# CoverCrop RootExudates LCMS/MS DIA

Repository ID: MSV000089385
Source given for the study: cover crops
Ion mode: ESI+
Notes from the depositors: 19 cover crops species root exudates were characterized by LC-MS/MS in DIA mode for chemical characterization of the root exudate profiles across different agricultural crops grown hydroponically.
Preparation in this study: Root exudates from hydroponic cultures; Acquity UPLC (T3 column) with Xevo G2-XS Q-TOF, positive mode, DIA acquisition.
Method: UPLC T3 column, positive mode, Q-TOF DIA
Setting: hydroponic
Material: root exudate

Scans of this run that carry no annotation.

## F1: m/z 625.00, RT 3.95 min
91.0546/191, 112.1123/190, 114.0915/198, 149.0237/171, 214.1437/85, 333.1882/580, 334.1906/98, 347.1676/148, 362.1597/480, 363.1623/105, 395.2149/402, 408.2464/161, 447.1830/110, 459.1682/278, 480.2424/179, 495.2398/148, 507.3148/999, 508.3174/261, 521.2570/260, 592.3676/153, 619.4147/711, 620.4177/236

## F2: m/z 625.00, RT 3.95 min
91.0543/86, 112.1121/151, 114.0914/154, 149.0235/121, 170.1178/69, 333.1883/604, 334.1909/98, 347.1685/134, 362.1596/342, 363.1629/77, 391.1937/81, 395.2148/255, 408.2461/116, 459.1681/110, 480.2418/153, 495.2402/149, 507.3146/999, 508.3173/254, 521.2570/236, 592.3680/122, 619.4146/603, 620.4177/199

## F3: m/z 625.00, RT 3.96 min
91.0545/48, 112.1122/124, 114.0917/130, 149.0237/84, 333.1884/534, 334.1926/87, 347.1678/106, 362.1596/219, 391.1934/79, 395.2150/174, 408.2458/81, 457.1891/49, 480.2417/142, 485.3337/49, 495.2407/123, 507.3153/999, 508.3181/260, 520.3456/55, 521.2570/160, 592.3685/77, 619.4150/505, 620.4180/173

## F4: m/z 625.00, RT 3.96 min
112.1121/98, 114.0918/119, 149.0235/56, 333.1884/475, 334.1923/73, 347.1677/96, 362.1598/138, 391.1932/74, 395.2149/153, 408.2455/73, 480.2414/203, 481.2459/43, 485.3347/50, 495.2407/118, 507.3149/999, 508.3178/260, 509.3202/38, 520.3441/52, 521.2573/91, 592.3676/51, 619.4147/516, 620.4180/167

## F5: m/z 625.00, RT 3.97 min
112.1121/90, 114.0915/121, 149.0230/45, 333.1880/425, 334.1917/63, 347.1676/100, 362.1606/87, 391.1933/65, 392.1739/41, 395.2146/174, 408.2456/68, 480.2412/279, 481.2457/63, 485.3330/45, 495.2399/114, 507.3143/999, 508.3175/252, 509.3199/40, 520.3443/57, 521.2565/46, 619.4144/433, 620.4170/147

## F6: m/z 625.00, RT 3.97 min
112.1123/87, 114.0915/124, 149.0234/40, 333.1883/397, 334.1919/59, 347.1675/108, 362.1603/57, 391.1931/60, 392.1729/45, 395.2151/209, 408.2457/67, 480.2413/262, 481.2496/73, 485.3335/49, 495.2411/124, 507.3148/999, 508.3179/259, 509.3201/38, 520.3456/68, 592.3690/43, 619.4147/363, 620.4177/122

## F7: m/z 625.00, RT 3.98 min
112.1122/96, 114.0914/124, 333.1879/423, 334.1917/62, 347.1671/137, 391.1934/68, 392.1728/61, 395.2149/243, 396.2171/45, 408.2451/62, 473.1825/45, 480.2410/189, 481.2554/102, 485.3333/47, 495.2404/164, 507.3143/999, 508.3178/268, 509.3192/39, 520.3450/85, 592.3674/47, 619.4142/333, 620.4172/106

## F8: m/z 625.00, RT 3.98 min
112.1123/103, 114.0913/119, 146.0605/53, 333.1882/532, 334.1923/86, 347.1675/164, 391.1935/89, 392.1744/77, 395.2150/288, 396.2186/57, 407.2243/55, 408.2457/69, 473.1855/74, 480.2413/111, 481.2599/235, 495.2406/270, 496.2431/57, 507.3147/999, 508.3177/258, 520.3447/103, 619.4144/315, 620.4172/103

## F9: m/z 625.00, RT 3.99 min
112.1119/106, 114.0914/105, 146.0606/87, 333.1881/596, 334.1922/90, 347.1678/161, 391.1935/97, 392.1732/79, 395.2148/326, 396.2180/65, 407.2245/60, 408.2445/86, 473.1840/97, 481.2608/514, 482.2643/104, 495.2407/381, 496.2433/76, 507.3146/999, 508.3174/248, 520.3453/123, 619.4144/339, 620.4182/118

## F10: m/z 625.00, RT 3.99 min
112.1121/89, 114.0915/82, 146.0603/99, 249.1964/60, 333.1885/496, 334.1926/73, 347.1677/117, 391.1937/82, 392.1731/58, 395.2157/272, 407.2249/60, 408.2451/83, 473.1842/102, 481.2618/817, 482.2654/168, 495.2412/368, 496.2441/73, 507.3152/999, 508.3182/262, 520.3453/124, 619.4151/352, 620.4181/117

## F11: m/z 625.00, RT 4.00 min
112.1122/64, 114.0918/68, 133.0859/41, 146.0608/81, 249.1965/60, 333.1886/272, 347.1681/67, 391.1942/52, 395.2160/134, 407.2252/48, 408.2454/65, 473.1851/74, 481.2620/889, 482.2656/183, 495.2414/239, 496.2451/47, 497.2374/51, 507.3154/999, 508.3186/254, 520.3446/95, 619.4154/330, 620.4184/113

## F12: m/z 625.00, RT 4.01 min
112.1127/44, 114.0913/56, 133.0864/44, 146.0603/67, 249.1967/62, 333.1883/153, 347.1677/52, 363.1985/40, 395.2147/58, 408.2445/49, 473.1835/55, 481.2616/976, 482.2655/202, 485.3326/40, 495.2408/163, 497.2367/54, 507.3148/999, 508.3177/263, 509.3203/39, 520.3442/70, 619.4147/320, 620.4173/107

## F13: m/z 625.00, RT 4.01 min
112.1122/37, 114.0916/53, 133.0861/45, 146.0604/62, 249.1964/64, 333.1888/96, 347.1681/47, 363.1990/48, 473.1841/43, 481.2620/999, 481.4840/37, 482.2655/207, 483.2678/37, 485.3333/37, 495.2418/140, 497.2361/56, 507.3152/880, 508.3183/226, 509.3214/36, 520.3450/48, 619.4151/299, 620.4186/100

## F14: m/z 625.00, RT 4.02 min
112.1123/36, 114.0915/50, 133.0860/47, 146.0605/58, 249.1965/63, 333.1885/72, 336.2260/33, 347.1679/44, 363.1988/41, 391.1943/33, 473.1846/33, 481.2620/999, 481.4839/37, 482.2654/209, 483.2672/38, 495.2418/120, 497.2362/54, 507.3150/681, 508.3185/174, 520.3458/44, 619.4152/298, 620.4181/96

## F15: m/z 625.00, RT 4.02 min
112.1124/31, 114.0916/51, 133.0862/45, 146.0603/65, 249.1965/63, 333.1885/79, 336.2258/49, 347.1683/43, 391.1942/44, 473.1841/35, 481.2621/999, 481.4839/36, 482.2655/208, 483.2671/36, 494.2828/32, 495.2418/111, 497.2365/53, 507.3153/535, 508.3188/136, 520.3463/49, 619.4154/290, 620.4180/95

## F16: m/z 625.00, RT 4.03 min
112.1124/32, 114.0915/52, 133.0859/46, 146.0603/87, 249.1968/63, 333.1884/84, 336.2259/65, 347.1676/43, 391.1938/59, 473.1843/55, 481.2620/999, 481.4839/36, 482.2653/212, 483.2679/37, 495.2419/102, 497.2359/57, 507.3152/475, 508.3185/120, 520.3467/50, 606.3834/36, 619.4152/280, 620.4189/95

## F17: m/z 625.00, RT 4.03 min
114.0916/49, 133.0862/50, 146.0604/111, 178.0861/42, 194.0975/44, 249.1963/56, 333.1885/81, 336.2255/74, 347.1680/34, 377.2136/32, 391.1939/60, 473.1840/70, 481.2618/999, 482.2679/166, 495.2412/86, 497.2362/60, 507.3150/391, 508.3182/96, 520.3459/41, 606.3825/41, 619.4149/263, 620.4178/85

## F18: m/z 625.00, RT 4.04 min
89.0600/32, 114.0918/44, 133.0859/62, 146.0604/133, 178.0859/47, 194.0974/43, 249.1968/49, 333.1884/60, 336.2256/72, 377.2145/40, 391.1940/44, 459.2804/35, 473.1842/60, 481.2620/999, 482.2669/155, 495.2415/73, 497.2357/76, 507.3152/289, 508.3186/69, 606.3836/43, 619.4153/240, 620.4183/79

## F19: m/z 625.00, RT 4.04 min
89.0599/52, 114.0919/23, 133.0860/45, 146.0604/57, 178.0864/22, 249.1965/26, 336.2265/33, 377.2156/21, 459.2806/24, 481.2618/999, 482.2651/162, 483.2662/36, 495.2427/34, 497.2369/43, 507.3167/101, 508.3194/25, 619.4169/89, 620.4208/30

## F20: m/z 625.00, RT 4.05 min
89.0599/23, 114.0917/20, 133.0861/42, 146.0603/48, 249.1964/34, 336.2255/39, 377.2148/23, 459.2800/25, 481.2614/999, 482.2657/189, 483.2682/29, 495.2413/55, 497.2360/55, 507.3152/129, 508.3183/31, 619.4152/99, 620.4172/32

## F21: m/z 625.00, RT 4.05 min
133.0860/32, 146.0602/29, 249.1964/50, 336.2257/41, 481.2620/999, 482.2651/164, 483.2712/23, 495.2407/56, 497.2356/40, 507.3149/150, 508.3181/38, 619.4144/85, 620.4175/28

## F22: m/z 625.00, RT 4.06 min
112.1121/31, 114.0916/53, 133.0861/48, 146.0603/37, 151.1231/30, 167.1182/51, 249.1966/173, 283.1578/44, 321.0957/32, 336.2258/119, 481.2621/999, 481.4839/37, 482.2657/209, 483.2684/37, 489.1799/33, 495.2416/103, 497.2360/60, 507.3151/470, 508.3180/119, 606.3829/40, 619.4149/195, 620.4177/64

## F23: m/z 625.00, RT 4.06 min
69.0451/49, 112.1126/66, 114.0919/117, 151.1232/62, 167.1182/98, 249.1967/345, 250.1995/58, 283.1578/104, 336.2260/251, 337.2256/57, 351.1357/63, 481.2620/950, 482.2658/189, 489.1791/81, 494.2832/52, 495.2418/115, 497.2364/51, 507.3154/999, 508.3184/255, 606.3837/109, 619.4152/392, 620.4183/133

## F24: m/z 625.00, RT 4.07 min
112.1123/76, 114.0917/160, 167.1180/92, 244.1548/60, 249.1965/335, 283.1573/125, 335.1946/70, 336.2257/397, 337.2252/84, 351.1356/95, 481.2621/442, 482.2659/85, 489.1801/106, 494.2829/92, 495.2415/63, 507.3150/999, 508.3181/251, 520.3467/60, 534.3612/73, 606.3839/154, 619.4145/458, 620.4175/158

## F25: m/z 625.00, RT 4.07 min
112.1121/119, 114.0917/290, 167.1181/96, 244.1544/89, 249.1968/337, 283.1580/175, 335.1946/94, 336.2259/919, 337.2277/181, 351.1351/121, 481.2620/226, 487.2005/76, 489.1800/153, 494.2836/157, 507.3154/999, 508.3187/251, 520.3467/140, 534.3603/147, 592.4034/74, 606.3838/237, 619.4147/667, 620.4177/218

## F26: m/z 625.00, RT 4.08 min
112.1124/88, 114.0920/263, 244.1547/69, 249.1967/139, 283.1578/111, 336.2259/999, 337.2281/189, 351.1365/68, 422.2627/57, 481.2627/57, 487.1989/55, 489.1802/107, 494.2839/116, 507.3149/387, 508.3179/93, 520.3466/131, 534.3608/115, 565.2840/68, 592.4017/54, 606.3838/150, 619.4149/442, 620.4182/145

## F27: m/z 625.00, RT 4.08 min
112.1121/77, 114.0915/238, 188.1433/42, 244.1541/61, 249.1964/71, 283.1574/83, 317.1570/46, 336.2257/999, 337.2283/178, 351.1361/47, 422.2629/66, 487.2003/56, 489.1791/106, 494.2845/98, 507.3148/172, 520.3461/110, 534.3605/121, 565.2835/76, 592.4016/48, 606.3832/115, 619.4145/360, 620.4174/121

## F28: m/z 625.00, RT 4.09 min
112.1125/102, 114.0916/232, 188.1433/52, 244.1551/76, 249.1968/55, 283.1573/93, 317.1572/54, 336.2260/999, 337.2285/180, 391.1935/51, 422.2634/76, 487.1993/59, 489.1793/198, 494.2836/93, 507.3144/103, 520.3469/88, 534.3613/177, 565.2830/114, 592.4030/50, 606.3827/137, 619.4147/378, 620.4167/121

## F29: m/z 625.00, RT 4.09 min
112.1124/188, 114.0917/269, 244.1547/120, 283.1571/145, 317.1558/87, 336.2257/999, 337.2279/187, 351.1364/103, 391.1935/91, 422.2621/133, 487.2000/102, 489.1790/555, 490.1837/85, 494.2827/131, 507.3129/89, 524.2697/99, 534.3617/306, 565.2838/208, 606.3833/279, 607.3865/87, 619.4141/562, 620.4155/184

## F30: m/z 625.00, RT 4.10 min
112.1123/225, 114.0917/272, 244.1549/142, 283.1576/223, 317.1576/128, 336.2257/663, 351.1358/157, 391.1938/136, 422.2623/200, 475.3244/220, 487.1989/134, 489.1787/999, 490.1826/158, 494.2827/188, 524.2684/178, 534.3611/343, 565.2832/282, 592.3988/117, 606.3829/503, 607.3860/152, 619.4137/789, 620.4154/285

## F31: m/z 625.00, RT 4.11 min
112.1126/181, 114.0916/167, 244.1540/116, 283.1574/197, 303.1781/106, 336.2257/203, 351.1356/115, 391.1939/139, 422.2613/151, 475.3255/380, 476.3281/93, 487.1995/126, 489.1794/729, 490.1836/117, 494.2834/203, 524.2694/181, 534.3624/225, 565.2828/231, 606.3833/434, 607.3866/133, 619.4149/999, 620.4174/353

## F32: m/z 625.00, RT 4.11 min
112.1123/125, 114.0915/104, 214.1444/70, 244.1545/70, 283.1573/138, 303.1776/136, 317.1571/64, 391.1940/116, 422.2624/97, 475.3251/472, 476.3287/121, 487.1995/98, 489.1795/316, 494.2836/213, 524.2690/150, 534.3625/138, 565.2832/175, 606.3831/301, 607.3857/91, 619.4146/999, 620.4173/344, 621.4181/67

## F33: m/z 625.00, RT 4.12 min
112.1123/124, 114.0917/106, 214.1439/83, 244.1543/69, 283.1572/121, 303.1781/221, 391.1940/143, 422.2623/113, 453.3430/81, 475.3250/664, 476.3282/171, 487.1999/98, 489.1797/170, 494.2833/237, 524.2689/182, 534.3620/153, 565.2836/208, 606.3837/271, 607.3860/82, 619.4147/999, 620.4169/340, 621.4191/67

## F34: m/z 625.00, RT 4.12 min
112.1125/167, 114.0915/133, 214.1439/122, 283.1573/117, 303.1779/399, 317.1576/89, 391.1936/154, 422.2627/132, 453.3435/114, 475.3251/999, 476.3284/257, 480.3033/99, 487.1989/93, 494.2831/250, 524.2683/222, 534.3624/209, 539.2652/106, 565.2832/321, 606.3834/317, 607.3848/95, 619.4145/893, 620.4175/324

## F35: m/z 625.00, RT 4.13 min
112.1123/142, 114.0916/106, 214.1436/113, 283.1574/86, 303.1782/462, 391.1945/109, 422.2624/96, 453.3435/111, 461.2739/95, 475.3256/999, 476.3282/247, 480.3033/84, 494.2839/168, 524.2695/197, 534.3616/170, 539.2661/116, 565.2830/330, 566.2870/77, 606.3833/286, 607.3868/85, 619.4148/474, 620.4150/170

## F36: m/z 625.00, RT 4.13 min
112.1128/122, 114.0919/102, 214.1439/113, 303.1785/516, 391.1943/73, 435.3317/71, 453.3438/116, 461.2738/124, 475.3255/999, 476.3287/262, 494.2844/100, 503.1947/71, 524.2685/153, 534.3627/133, 539.2667/120, 565.2833/286, 566.2873/67, 592.3992/68, 606.3830/264, 607.3863/85, 619.4144/206, 620.4136/84

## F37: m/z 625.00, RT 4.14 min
112.1123/80, 114.0914/77, 214.1437/87, 303.1781/486, 304.1822/69, 317.1566/52, 435.3318/64, 453.3434/116, 461.2733/123, 475.3252/999, 476.3284/258, 486.1866/58, 494.2837/52, 503.1943/71, 524.2680/123, 534.3625/84, 539.2664/103, 565.2831/152, 592.4008/63, 606.3836/218, 607.3862/69, 619.4141/71

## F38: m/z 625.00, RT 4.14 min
112.1123/61, 114.0914/60, 214.1441/65, 303.1780/447, 304.1817/61, 317.1565/40, 377.2148/43, 391.1933/39, 435.3314/72, 453.3435/111, 461.2731/94, 475.3252/999, 476.3285/252, 486.1871/66, 503.1946/71, 524.2676/128, 534.3621/47, 539.2662/85, 565.2828/63, 592.4013/54, 606.3835/163, 607.3862/50

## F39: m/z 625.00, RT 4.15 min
112.1122/55, 114.0919/57, 214.1441/50, 303.1782/497, 304.1816/67, 317.1569/43, 377.2148/56, 391.1935/41, 435.3324/64, 453.3435/113, 461.2729/77, 475.3254/999, 476.3290/249, 486.1869/76, 503.1953/86, 524.2679/200, 525.2732/48, 539.2673/92, 592.4020/54, 606.3840/147, 607.3872/45, 618.3840/41

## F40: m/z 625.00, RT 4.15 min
112.1123/68, 114.0917/69, 214.1441/49, 303.1782/611, 304.1822/85, 317.1568/56, 377.2146/81, 391.1935/53, 435.3319/66, 453.3437/110, 461.2739/66, 475.3257/999, 476.3289/252, 486.1876/90, 503.1946/130, 524.2676/322, 525.2746/84, 539.2668/121, 592.4025/64, 606.3835/172, 607.3864/57, 618.3840/53

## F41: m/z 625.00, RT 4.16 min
112.1124/115, 114.0917/98, 303.1784/833, 304.1820/119, 317.1566/97, 377.2149/153, 391.1941/76, 453.3439/105, 461.2736/70, 475.3257/999, 476.3290/258, 486.1871/115, 494.2842/101, 503.1953/219, 524.2681/449, 525.2807/195, 539.2674/241, 540.2621/72, 592.4040/89, 606.3842/244, 607.3863/69, 618.3839/86

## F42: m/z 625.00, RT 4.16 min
112.1124/148, 114.0917/118, 303.1783/999, 304.1822/140, 317.1573/144, 377.2149/211, 391.1948/98, 475.3260/627, 476.3291/150, 480.3041/92, 486.1885/94, 494.2833/152, 503.1954/236, 524.2681/332, 525.2866/454, 526.2903/106, 534.3625/85, 539.2673/423, 540.2686/105, 592.4033/103, 606.3835/250, 618.3834/102

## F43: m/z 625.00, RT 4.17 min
112.1125/138, 114.0915/105, 303.1784/999, 304.1819/133, 317.1570/146, 377.2151/245, 391.1945/91, 435.2215/91, 475.3260/251, 494.2845/149, 503.1954/190, 524.2685/149, 525.2881/892, 526.2915/194, 534.3623/124, 539.2679/563, 540.2702/126, 541.2659/79, 592.4044/99, 606.3842/218, 618.3837/79, 620.3994/99

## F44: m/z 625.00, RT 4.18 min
112.1126/90, 114.0917/69, 133.0867/64, 303.1783/708, 304.1821/100, 317.1576/113, 377.2148/209, 391.1942/63, 435.2203/62, 475.3257/60, 494.2830/82, 503.1957/107, 525.2880/999, 526.2918/229, 534.3618/100, 539.2673/385, 540.2700/85, 541.2644/83, 592.4039/65, 606.3829/127, 618.3833/46, 620.3979/80

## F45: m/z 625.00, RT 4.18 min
112.1121/56, 114.0915/46, 133.0863/54, 303.1780/477, 304.1821/68, 317.1564/68, 377.2146/176, 391.1947/47, 435.2197/54, 494.2834/45, 503.1956/82, 525.2879/999, 525.5199/32, 526.2912/220, 527.2938/42, 534.3618/61, 539.2674/228, 540.2698/49, 541.2628/71, 592.4038/41, 606.3828/86, 620.3979/62

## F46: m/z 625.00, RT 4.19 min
112.1123/43, 114.0918/37, 133.0865/55, 303.1782/381, 304.1822/53, 317.1572/54, 377.2150/159, 391.1936/41, 435.2198/47, 494.2832/37, 503.1958/98, 503.3065/32, 525.2881/999, 525.5201/35, 526.2921/227, 527.2936/43, 534.3630/31, 539.2675/159, 540.2713/34, 541.2631/72, 606.3831/69, 620.3989/51

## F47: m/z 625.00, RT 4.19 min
112.1124/36, 114.0917/35, 133.0863/54, 303.1783/340, 304.1818/46, 317.1576/50, 377.2149/155, 391.1935/40, 435.2198/50, 451.2508/27, 494.2826/34, 503.1951/117, 503.3072/35, 525.2882/999, 525.5200/35, 526.2920/223, 527.2929/44, 539.2671/136, 540.2704/29, 541.2629/75, 606.3830/58, 620.3981/51

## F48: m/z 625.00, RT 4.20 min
112.1124/35, 114.0915/32, 133.0861/50, 249.1579/27, 303.1781/338, 304.1821/47, 317.1573/51, 377.2147/159, 391.1941/44, 435.2197/51, 451.2514/31, 503.1956/104, 503.3067/34, 525.2881/999, 525.5200/35, 526.2914/226, 527.2928/43, 539.2672/125, 540.2704/27, 541.2625/72, 606.3829/49, 620.3987/56

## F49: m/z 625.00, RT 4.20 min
100.0396/29, 112.1124/35, 114.0915/32, 133.0863/52, 249.1581/34, 271.0609/33, 303.1782/342, 304.1821/47, 317.1569/54, 377.2149/162, 391.1943/50, 435.2203/55, 503.1963/74, 503.3066/31, 525.2882/999, 525.5201/36, 526.2921/231, 527.2935/46, 539.2672/110, 541.2627/72, 606.3829/41, 620.3990/64

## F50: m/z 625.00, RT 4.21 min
100.0396/27, 112.1122/31, 114.0915/29, 133.0858/47, 249.1578/34, 271.0603/43, 303.1781/296, 304.1813/40, 317.1570/49, 377.2146/158, 391.1938/47, 435.2201/43, 503.1969/34, 503.3069/34, 525.2882/999, 525.5200/36, 526.2918/234, 527.2934/45, 539.2670/88, 541.2618/72, 606.3836/31, 620.3995/60

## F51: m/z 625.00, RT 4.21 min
89.0599/36, 112.1121/29, 114.0917/29, 133.0861/70, 177.1121/27, 249.1581/37, 271.0606/54, 303.1783/259, 304.1821/37, 317.1572/43, 377.2148/162, 378.2188/27, 391.1944/47, 435.2199/34, 503.3063/46, 519.1903/28, 525.2880/999, 526.2932/181, 527.2928/35, 539.2676/78, 541.2627/94, 620.3994/65

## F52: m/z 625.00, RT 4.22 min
89.0599/27, 133.0863/53, 177.1122/22, 249.1577/25, 271.0608/38, 303.1782/117, 317.1570/20, 377.2147/103, 391.1942/30, 503.3066/40, 525.2881/999, 526.2925/181, 527.2955/38, 539.2674/50, 541.2624/78, 620.3995/44

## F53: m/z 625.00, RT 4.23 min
112.1127/42, 114.0916/45, 133.0865/57, 249.1579/39, 271.0609/108, 303.1783/177, 377.2152/180, 391.1944/75, 407.2258/58, 435.2200/50, 475.3259/170, 476.3289/42, 519.1911/45, 525.2885/999, 525.5204/35, 526.2921/223, 527.2940/45, 539.2678/124, 541.2628/68, 606.3837/81, 620.3996/211, 621.4028/68

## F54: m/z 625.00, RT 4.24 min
112.1124/82, 114.0915/92, 133.0863/64, 137.1078/94, 271.0607/239, 303.1783/389, 377.2152/310, 391.1944/171, 407.2250/121, 408.2419/74, 421.2400/87, 435.2201/112, 475.3257/500, 476.3287/128, 519.1899/97, 525.2882/999, 526.2917/219, 539.2672/157, 541.2630/67, 606.3837/160, 620.3995/432, 621.4029/143

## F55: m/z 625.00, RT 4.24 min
112.1122/125, 114.0915/131, 137.1075/158, 149.0237/105, 271.0604/395, 303.1782/613, 377.2145/430, 391.1938/269, 407.2256/134, 421.2400/191, 435.2200/174, 453.3434/116, 475.3253/999, 476.3290/258, 519.1898/180, 525.2878/576, 526.2910/125, 539.2667/111, 593.3525/88, 606.3824/170, 620.3988/592, 621.4026/196

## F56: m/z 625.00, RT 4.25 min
112.1123/88, 114.0914/85, 137.1075/117, 149.0236/128, 271.0604/300, 303.1782/396, 377.2146/361, 378.2182/61, 391.1936/188, 421.2404/178, 435.2208/123, 453.3436/112, 475.3256/999, 476.3289/246, 508.2990/61, 519.1900/207, 525.2880/128, 593.3519/89, 606.3830/75, 609.3100/70, 620.3994/410, 621.4020/129

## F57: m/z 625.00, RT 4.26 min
112.1126/66, 114.0914/56, 121.0292/51, 137.1072/83, 149.0237/147, 271.0606/305, 272.0640/48, 303.1781/229, 377.2148/300, 378.2180/51, 391.1939/122, 421.2410/111, 435.2204/78, 453.3436/97, 475.3254/999, 476.3289/255, 508.2998/65, 519.1899/243, 593.3521/68, 609.3102/59, 620.3992/306, 621.4019/102

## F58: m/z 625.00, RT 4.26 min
112.1123/58, 114.0916/51, 121.0290/60, 137.1074/68, 149.0238/168, 204.9815/53, 271.0606/418, 272.0638/65, 303.1783/138, 335.1947/56, 365.1214/65, 377.2147/238, 391.1941/82, 421.2408/60, 453.3435/88, 475.3256/999, 476.3290/261, 508.3000/69, 519.1898/244, 609.3101/55, 620.3991/321, 621.4028/103

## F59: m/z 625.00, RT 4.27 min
112.1122/66, 114.0915/55, 121.0286/75, 137.1066/65, 149.0233/210, 204.9809/70, 271.0601/564, 272.0639/93, 303.1778/108, 335.1939/54, 365.1206/150, 377.2141/189, 391.1936/77, 453.3430/81, 475.3249/999, 476.3283/255, 508.2988/83, 517.2097/44, 519.1896/206, 609.3091/67, 620.3985/444, 621.4016/147

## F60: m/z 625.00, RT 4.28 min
112.1125/93, 114.0919/81, 121.0288/119, 137.1076/86, 149.0237/352, 204.9812/115, 271.0606/606, 272.0640/99, 303.1782/111, 365.1211/577, 366.1246/93, 377.2148/164, 391.1936/109, 429.0500/73, 453.3436/77, 475.3257/999, 476.3292/255, 508.2995/135, 519.1907/84, 609.3099/101, 620.3996/836, 621.4031/270
